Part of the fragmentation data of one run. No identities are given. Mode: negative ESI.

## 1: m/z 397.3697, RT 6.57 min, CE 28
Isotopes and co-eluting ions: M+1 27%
57.0348 1
59.0143 2
61.9883 1
73.0291 1
83.0501 1
87.0092 1
99.9259 1
214.0880 1
214.1119 1
255.2350 2
300.9683 1
335.3354 1
339.2923 1
351.3294 1
379.3245 2
397.3722 100

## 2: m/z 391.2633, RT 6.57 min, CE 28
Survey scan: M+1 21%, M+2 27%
57.0349 64
59.0140 46
61.9883 92
62.9575 26
87.0088 100
97.0663 38
99.0459 49
255.2325 33
300.9717 48
345.1550 57
354.3017 36
355.3046 27

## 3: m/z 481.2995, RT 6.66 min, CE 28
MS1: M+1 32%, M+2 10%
59.0139 1
73.0289 1
96.9604 6
283.2643 1
284.2679 4
300.9580 1
421.3695 5
423.3845 2
439.3821 1
463.4157 1
481.3002 100

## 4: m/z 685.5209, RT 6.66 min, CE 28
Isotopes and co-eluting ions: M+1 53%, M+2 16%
57.0348 5
59.0142 10
61.9882 12
71.0130 2
87.0087 2
97.0664 3
99.0456 2
113.0611 3
231.2111 3
255.2325 11
283.2648 2
285.2596 18
300.9758 5
311.2747 8
329.2495 100
330.2541 8
355.2652 97
355.3174 3
356.2677 7
639.5178 2
685.5311 5

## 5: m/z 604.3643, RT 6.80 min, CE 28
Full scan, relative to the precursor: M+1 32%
61.9882 100

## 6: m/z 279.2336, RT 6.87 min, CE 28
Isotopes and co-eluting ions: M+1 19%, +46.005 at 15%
59.0140 1
279.2334 100

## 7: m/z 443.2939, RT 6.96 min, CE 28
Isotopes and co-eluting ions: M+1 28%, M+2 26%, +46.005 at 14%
57.0348 57
59.0141 64
61.9881 29
69.0439 30
73.0289 79
78.0756 28
87.0091 80
112.9857 54
113.0608 49
130.0470 28
175.0799 28
300.9574 100

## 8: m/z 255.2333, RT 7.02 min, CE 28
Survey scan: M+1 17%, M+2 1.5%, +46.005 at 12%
255.1514 1
255.2333 100
255.2971 1

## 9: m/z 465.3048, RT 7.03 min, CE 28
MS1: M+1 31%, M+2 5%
96.9604 11
465.3049 100

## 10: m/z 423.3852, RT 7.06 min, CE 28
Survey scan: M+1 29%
379.3582 1
423.3857 100

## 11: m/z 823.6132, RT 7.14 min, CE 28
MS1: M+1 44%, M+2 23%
96.9604 18
465.3048 100
466.3081 13

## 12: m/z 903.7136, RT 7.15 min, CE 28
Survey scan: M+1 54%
96.9603 18
283.2656 3
300.9815 3
465.3047 100
466.3073 12
467.3079 3
843.5564 4

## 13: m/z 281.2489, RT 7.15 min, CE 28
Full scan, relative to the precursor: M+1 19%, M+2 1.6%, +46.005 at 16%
70.3107 1
281.2491 100

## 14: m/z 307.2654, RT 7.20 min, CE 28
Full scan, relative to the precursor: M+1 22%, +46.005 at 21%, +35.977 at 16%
307.1798 1
307.1992 1
307.2651 100
307.3465 1

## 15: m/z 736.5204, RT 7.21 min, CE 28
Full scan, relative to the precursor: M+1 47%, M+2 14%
81.8354 3
81.8416 1
184.1242 1
184.1429 1
736.5204 100

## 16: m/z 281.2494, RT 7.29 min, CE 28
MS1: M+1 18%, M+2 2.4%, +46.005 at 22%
281.1419 1
281.1758 2
281.2490 100
281.3242 1
281.3401 1

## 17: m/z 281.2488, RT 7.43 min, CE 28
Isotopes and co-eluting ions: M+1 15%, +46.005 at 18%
237.1851 1
281.2492 100

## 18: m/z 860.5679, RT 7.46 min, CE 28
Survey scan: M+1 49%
78.9588 5
96.9699 3
140.0126 6
196.0388 5
255.2325 4
267.1981 3
281.2492 50
282.2517 3
283.2653 3
293.2126 3
347.2598 100
348.2630 7
365.2701 16
478.2894 3
800.5399 6
826.5618 54
827.5648 9
860.5657 11

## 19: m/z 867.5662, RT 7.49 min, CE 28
61.9881 3
69.0337 10
78.9587 13
96.9698 2
121.1021 3
123.0814 4
135.1181 3
152.9961 22
161.1337 2
167.0713 3
168.0430 7
175.1486 5
177.1645 2
224.0691 5
229.1957 5
255.2335 45
256.2370 23
279.2329 2
281.2261 4
281.2534 3
282.2306 5
283.2401 21
284.2415 8
285.2589 6
327.2337 54
328.2372 23
329.2491 74
329.2959 2
330.2516 6
343.2304 6
344.2319 5
480.3105 4
481.3128 3
806.5380 9
807.5391 100
808.5485 21

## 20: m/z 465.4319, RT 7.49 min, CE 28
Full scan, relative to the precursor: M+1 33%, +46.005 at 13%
61.9881 1
96.9603 1
300.9500 1
465.4313 100

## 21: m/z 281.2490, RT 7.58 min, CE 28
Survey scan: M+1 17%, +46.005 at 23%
281.1092 1
281.1505 1
281.1778 1
281.2492 100
281.3210 1

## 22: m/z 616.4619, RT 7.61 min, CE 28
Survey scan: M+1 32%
59.0142 1
61.9883 4
80.9649 3
154.1125 1
154.1252 1
255.2327 4
277.1237 1
300.9393 1
300.9785 2
303.7327 1
331.0896 1
331.1938 1
333.2096 1
339.3277 2
348.2227 6
350.2380 18
351.2406 1
362.2392 6
363.2406 1
364.2389 1
376.2530 1
390.2318 1
392.2495 5
404.2470 2
564.4028 1
616.4619 100

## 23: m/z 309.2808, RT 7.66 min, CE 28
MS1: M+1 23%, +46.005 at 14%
309.1768 3
309.2139 1
309.2808 100
309.3481 1
309.3660 1

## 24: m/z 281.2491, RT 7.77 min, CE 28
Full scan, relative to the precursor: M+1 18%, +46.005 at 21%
281.1382 1
281.1747 2
281.1908 1
281.2492 100
281.3444 1

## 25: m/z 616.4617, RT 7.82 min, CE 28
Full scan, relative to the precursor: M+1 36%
348.2219 3
350.2379 100
351.2412 7
616.4620 60

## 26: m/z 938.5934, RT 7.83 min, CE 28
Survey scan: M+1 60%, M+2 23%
78.9588 9
112.9859 3
168.0431 4
229.1960 3
283.2434 17
327.2341 30
328.2372 3
479.2585 3
550.3346 4
568.3413 14
878.5728 100
879.5757 19
938.5870 8

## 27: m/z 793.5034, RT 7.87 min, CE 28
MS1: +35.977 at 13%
59.0139 3
69.0337 3
78.9587 5
115.0401 2
140.0119 2
152.9959 7
196.0385 5
255.2333 100
256.2367 3
279.2332 3
283.2434 8
297.2228 3
300.9720 2
327.2332 18
341.2133 8
452.2785 14
776.4864 3
793.5041 48

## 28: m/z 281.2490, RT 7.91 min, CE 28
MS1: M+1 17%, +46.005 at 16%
97.0664 1
281.2492 100

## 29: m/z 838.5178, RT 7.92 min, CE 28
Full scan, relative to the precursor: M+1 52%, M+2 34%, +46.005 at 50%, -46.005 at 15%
59.0140 8
61.9881 3
75.0081 3
78.9588 14
152.9966 3
168.0437 11
203.1783 2
205.1963 3
216.2667 3
224.0699 9
227.2010 3
255.2323 3
257.2284 5
259.2428 8
277.2179 7
279.2335 34
281.2491 3
283.2394 8
300.9551 3
301.2186 18
303.2339 100
304.2368 6
327.2341 22
328.2351 3
552.3181 3
778.5416 5
788.5263 41
789.5259 7

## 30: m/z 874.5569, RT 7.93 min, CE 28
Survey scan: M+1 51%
67.9930 3
78.9586 15
117.8460 2
120.9017 2
152.9958 5
168.0438 15
212.8402 11
224.0697 6
255.2331 13
277.2172 28
279.2337 34
280.2365 9
281.2442 4
283.2379 3
285.2588 3
300.1779 3
300.9685 8
301.2188 3
303.2355 3
305.2474 6
327.2326 9
329.2502 26
351.2542 27
504.3060 3
505.3128 5
806.5360 3
814.5397 100
815.5433 16
874.5475 14

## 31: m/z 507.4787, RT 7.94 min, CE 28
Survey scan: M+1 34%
126.8672 1
212.8031 1
507.4789 100

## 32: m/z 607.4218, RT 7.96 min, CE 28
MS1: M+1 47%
53.0810 10
59.0141 100
122.0281 10
136.8238 11
300.9702 50
547.5114 96
563.5426 16
607.4249 36

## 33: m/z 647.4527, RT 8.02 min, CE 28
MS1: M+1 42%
60.0252 8
68.0040 8
74.9698 9
74.9753 8
110.9724 8
128.9252 7
185.1559 38
186.1577 17
217.2620 8
243.1774 8
264.7561 7
281.2511 9
282.2525 17
440.1793 8
492.4305 9
601.4496 8
628.5433 9
647.4500 100

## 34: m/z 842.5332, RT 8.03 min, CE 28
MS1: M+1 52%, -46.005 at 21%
59.0141 4
78.9587 14
96.9700 4
134.9860 3
152.9961 30
176.0120 2
194.0226 5
229.1954 3
241.0120 2
250.0479 4
255.2339 6
279.2332 2
281.2491 100
282.2525 7
283.2434 14
300.9498 2
327.2338 24
417.2416 17
463.2271 3
532.3063 3
782.5353 8
842.5359 93

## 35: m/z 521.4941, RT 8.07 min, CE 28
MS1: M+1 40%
57.9444 3
57.9481 1
300.9519 2
461.4715 1
477.5075 2
521.4947 100

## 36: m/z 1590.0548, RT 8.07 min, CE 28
140.0121 4
196.0381 3
253.2174 36
283.2434 10
327.2336 17
450.2637 4
760.4935 100
761.4966 8
1590.0479 3

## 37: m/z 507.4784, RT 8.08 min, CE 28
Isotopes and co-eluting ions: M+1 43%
126.8668 1
126.8781 1
300.9729 1
507.4791 100

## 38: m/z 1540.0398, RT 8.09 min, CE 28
140.0121 4
196.0385 3
229.1962 2
253.2175 41
279.2335 3
283.2434 12
327.2337 19
450.2632 4
736.4927 3
760.4936 100
761.4968 11
1540.0348 3

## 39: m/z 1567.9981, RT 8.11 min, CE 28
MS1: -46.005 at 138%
152.9961 42
253.2180 3
255.2332 100
256.2364 20
279.2336 3
283.2434 3
300.9502 2
327.2336 8
328.2376 3
391.2262 14
392.2302 4
409.2363 9
410.2401 3
719.4650 8
720.4713 7
760.4913 3
761.4973 6
762.4971 5
787.5122 3
788.5149 3
790.5060 2
806.4988 57
807.5029 55
808.5048 4

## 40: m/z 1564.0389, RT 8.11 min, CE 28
140.0120 3
196.0383 3
229.1972 2
253.2173 41
283.2430 10
300.9688 3
327.2337 17
450.2628 4
760.4932 100
761.4973 11
1564.0270 2

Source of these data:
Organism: Mus musculus
Acquired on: Thermo Q Exactive HF hybrid Orbitrap
Study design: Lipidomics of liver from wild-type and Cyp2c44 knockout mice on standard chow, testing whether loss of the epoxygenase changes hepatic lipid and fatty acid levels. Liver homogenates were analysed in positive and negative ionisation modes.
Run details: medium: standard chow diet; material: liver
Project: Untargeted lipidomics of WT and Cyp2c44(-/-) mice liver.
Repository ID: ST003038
